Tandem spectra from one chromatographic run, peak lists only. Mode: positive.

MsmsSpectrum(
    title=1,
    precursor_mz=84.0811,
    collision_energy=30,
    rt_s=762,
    mzs=[84.0811,69.0577,56.0502,53.0027,52.9151],
    intensities=[100.0,7.1,88.8,22.7,5.5]
)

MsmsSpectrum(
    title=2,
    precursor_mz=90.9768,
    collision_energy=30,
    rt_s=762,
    mzs=[87.8132,67.7293,67.7253,62.9823,61.5450,53.8603],
    intensities=[8.5,30.7,100.0,21.8,8.9,9.1]
)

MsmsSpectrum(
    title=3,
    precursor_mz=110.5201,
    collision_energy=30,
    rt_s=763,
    mzs=[97.0096,96.0095,88.0044,87.0043,77.9991,67.9214],
    intensities=[4.3,15.9,5.2,100.0,8.6,2.6]
)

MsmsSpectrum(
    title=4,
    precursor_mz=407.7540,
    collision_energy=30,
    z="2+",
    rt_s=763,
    mzs=[504.3429,479.3309,478.3275,419.2541,378.2072,356.1950,355.1914,338.1837,337.1809,335.1650,329.1755,163.0148,124.9997,86.0967],
    intensities=[13.9,29.3,100.0,9.1,15.6,9.9,51.9,12.4,48.3,23.3,8.1,13.7,10.3,43.3]
)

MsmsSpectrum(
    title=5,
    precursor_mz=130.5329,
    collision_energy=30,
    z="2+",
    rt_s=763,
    mzs=[132.1016,132.0763,128.9501,107.5171,96.8437,96.8370,96.5148,90.0550,86.0963,84.0809,84.0447,82.0528,74.0966,57.0703],
    intensities=[11.9,11.1,13.1,45.7,51.1,14.5,16.3,40.5,33.2,47.8,100.0,14.4,46.0,46.0]
)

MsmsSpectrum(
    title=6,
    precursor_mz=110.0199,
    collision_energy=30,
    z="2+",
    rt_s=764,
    mzs=[154.9898,131.9738,113.9636,110.0200,98.5121,97.0098,96.0095,89.5069,88.0043,87.5058,87.0043,77.9991,66.4913],
    intensities=[2.1,14.5,26.0,2.5,18.4,3.2,19.3,3.6,3.9,5.0,100.0,9.7,2.2]
)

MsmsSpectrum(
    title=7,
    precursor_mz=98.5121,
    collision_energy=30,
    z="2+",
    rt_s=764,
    mzs=[193.2010,184.4010,171.0110,114.6318,96.8457,96.8390,81.0700,75.0817,62.4020,56.9429],
    intensities=[16.7,13.8,14.4,16.1,33.7,100.0,20.7,14.8,13.7,26.9]
)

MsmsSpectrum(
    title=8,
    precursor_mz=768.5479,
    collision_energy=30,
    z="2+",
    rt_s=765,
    mzs=[782.5626,754.5316,709.4923,628.5347,627.5311,599.4979,585.4824,563.4967,341.3034,185.0762,184.0726,146.9812,124.9995,109.1011],
    intensities=[5.7,5.0,10.2,8.9,36.0,2.9,7.8,3.9,10.1,3.2,100.0,28.2,4.0,2.6]
)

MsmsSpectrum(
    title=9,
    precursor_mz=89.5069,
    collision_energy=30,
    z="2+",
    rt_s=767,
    mzs=[131.9736,128.7814,113.9632,96.0597,87.0044,72.9374,72.0812,72.0447,70.6692,57.4285,55.0548],
    intensities=[26.9,4.7,32.3,4.1,39.1,5.1,100.0,32.7,8.6,4.1,5.5]
)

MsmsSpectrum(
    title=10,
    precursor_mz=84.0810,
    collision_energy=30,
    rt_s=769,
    mzs=[84.0811,69.0576,56.0502,53.0028],
    intensities=[100.0,7.9,98.6,18.8]
)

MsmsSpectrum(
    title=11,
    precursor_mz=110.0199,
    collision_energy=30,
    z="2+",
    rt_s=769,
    mzs=[154.9900,131.9739,115.9637,113.9636,110.0200,99.5121,98.5121,97.0096,96.0095,89.5070,88.0044,87.5060,87.0043,77.9991],
    intensities=[2.7,13.5,2.2,26.3,2.0,2.3,21.2,9.6,19.1,2.2,8.7,5.0,100.0,7.3]
)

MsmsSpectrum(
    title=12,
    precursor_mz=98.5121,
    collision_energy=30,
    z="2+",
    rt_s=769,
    mzs=[156.3510,156.3390,131.3594,112.1221,107.3777,100.0759,96.8448,96.8382,92.5930,81.0701,70.0656,58.2311],
    intensities=[16.7,18.0,18.0,15.8,16.0,69.6,77.3,93.6,14.8,100.0,26.4,18.1]
)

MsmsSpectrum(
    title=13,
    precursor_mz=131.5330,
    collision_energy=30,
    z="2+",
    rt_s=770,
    mzs=[133.0756,108.5175,100.5101,99.5123,97.0097,90.0551,88.0044,86.0967,73.0287,69.3619,60.0814,59.0734,58.0657],
    intensities=[100.0,3.9,3.3,9.1,9.5,27.4,12.1,63.9,3.2,8.1,3.5,2.1,8.2]
)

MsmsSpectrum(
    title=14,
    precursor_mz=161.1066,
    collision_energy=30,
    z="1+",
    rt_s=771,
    mzs=[161.1068,146.0833],
    intensities=[100.0,2.0]
)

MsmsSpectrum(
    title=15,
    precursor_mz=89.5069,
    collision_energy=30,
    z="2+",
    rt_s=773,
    mzs=[141.4244,131.9738,113.9634,98.5124,91.2381,87.0041,83.4091,72.0812,72.0450,70.6684,70.6131,70.0657,66.1473,55.0548],
    intensities=[4.5,9.3,18.1,6.0,3.5,24.2,3.9,100.0,42.8,4.8,3.6,5.5,3.6,6.6]
)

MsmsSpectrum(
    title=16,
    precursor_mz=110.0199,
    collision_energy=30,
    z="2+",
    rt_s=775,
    mzs=[154.9896,131.9739,115.9641,113.9636,99.5125,98.5122,97.0097,96.0095,89.5069,88.0044,87.5058,87.0043,77.9991,67.7271],
    intensities=[2.3,13.6,2.4,22.8,2.6,20.9,9.4,15.7,2.4,10.1,5.5,100.0,8.6,3.2]
)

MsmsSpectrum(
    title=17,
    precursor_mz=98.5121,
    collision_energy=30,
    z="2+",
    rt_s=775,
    mzs=[183.4969,165.8986,135.6994,131.3697,100.0758,81.0702,79.0546,70.0655],
    intensities=[11.0,9.8,12.4,11.9,75.6,100.0,16.1,17.2]
)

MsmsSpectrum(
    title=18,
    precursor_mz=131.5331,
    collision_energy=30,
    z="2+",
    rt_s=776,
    mzs=[225.9591,133.0757,99.5125,98.0074,97.0096,96.8401,90.0553,88.0044,86.0968,82.0528,73.0286,60.0813,59.0735,58.0657],
    intensities=[2.6,100.0,16.2,3.0,10.4,14.2,24.8,7.3,65.8,3.1,2.5,2.2,2.2,6.7]
)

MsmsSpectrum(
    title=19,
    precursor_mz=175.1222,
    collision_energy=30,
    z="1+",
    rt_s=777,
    mzs=[175.1224,146.0833],
    intensities=[100.0,3.3]
)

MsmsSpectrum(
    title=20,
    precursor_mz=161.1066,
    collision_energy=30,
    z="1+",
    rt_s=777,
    mzs=[161.1068,146.0832],
    intensities=[100.0,2.1]
)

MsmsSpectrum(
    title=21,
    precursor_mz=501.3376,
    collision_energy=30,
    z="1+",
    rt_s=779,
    mzs=[501.3372,459.2461,441.2355,339.2880,264.2679,195.0022,164.0074,120.9659,68.0286],
    intensities=[100.0,10.8,2.0,3.1,0.7,0.8,0.5,1.0,0.7]
)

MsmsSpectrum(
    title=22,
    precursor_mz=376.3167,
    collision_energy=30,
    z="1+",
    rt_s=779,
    mzs=[376.3170,166.0860,120.0806],
    intensities=[100.0,1.1,0.8]
)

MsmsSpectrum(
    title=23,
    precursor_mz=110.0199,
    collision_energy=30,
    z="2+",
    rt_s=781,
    mzs=[154.9895,131.9739,113.9636,110.0201,99.5124,98.5121,97.0097,96.0095,89.5070,88.0045,87.5060,87.0043,77.9991,67.7246],
    intensities=[2.3,14.1,26.5,3.0,2.8,19.4,9.0,15.6,2.2,10.3,5.1,100.0,7.2,3.4]
)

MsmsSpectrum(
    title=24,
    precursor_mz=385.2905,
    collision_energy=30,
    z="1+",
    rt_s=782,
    mzs=[385.2906,368.2595,340.3030,97.1012,95.0857,84.0809,81.0700,57.0704],
    intensities=[100.0,1.0,0.7,0.5,0.6,0.6,0.5,0.5]
)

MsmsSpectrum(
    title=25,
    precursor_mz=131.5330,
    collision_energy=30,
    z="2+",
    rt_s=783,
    mzs=[133.0757,111.0204,108.5174,99.5122,97.0096,91.0546,90.0552,88.0044,86.0967,73.0288,69.0706,60.0813,59.0735,58.0657],
    intensities=[100.0,2.7,2.4,10.8,11.2,2.5,24.4,3.7,68.5,2.8,2.5,3.4,2.7,6.5]
)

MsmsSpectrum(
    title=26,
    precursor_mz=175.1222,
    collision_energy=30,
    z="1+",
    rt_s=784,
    mzs=[175.1224,146.0832],
    intensities=[100.0,3.1]
)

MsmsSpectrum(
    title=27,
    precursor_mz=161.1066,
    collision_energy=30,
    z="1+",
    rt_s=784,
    mzs=[161.1068,146.0834],
    intensities=[100.0,2.1]
)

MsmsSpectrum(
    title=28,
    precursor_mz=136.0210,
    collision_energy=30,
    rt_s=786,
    mzs=[136.0211,121.0882,67.0545],
    intensities=[100.0,18.8,4.3]
)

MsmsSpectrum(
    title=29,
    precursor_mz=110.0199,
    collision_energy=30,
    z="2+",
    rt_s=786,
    mzs=[154.9896,131.9739,113.9636,110.0200,99.5123,98.5122,97.0098,96.0095,89.5070,88.0045,87.5058,87.0043,77.9991,67.7247],
    intensities=[2.5,13.0,24.6,3.0,2.5,21.2,8.0,18.5,3.1,8.7,5.1,100.0,8.1,3.2]
)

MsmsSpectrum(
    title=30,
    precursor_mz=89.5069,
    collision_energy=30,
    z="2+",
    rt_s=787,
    mzs=[139.1772,131.9734,113.9635,98.5123,87.0042,77.9989,73.0654,72.0813,72.0449,70.0656,61.0290,55.0547],
    intensities=[2.3,6.9,9.0,3.5,10.1,2.4,2.7,100.0,33.8,4.6,2.9,4.1]
)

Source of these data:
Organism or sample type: Homo sapiens
Method: positive mode, HSS T3 reversed phase
Material: colorectal cancer cells
Strain: RKO
Time: 72 h pyruvate deprivation
Treatment: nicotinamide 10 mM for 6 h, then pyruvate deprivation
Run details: sample source: cell
Dataset: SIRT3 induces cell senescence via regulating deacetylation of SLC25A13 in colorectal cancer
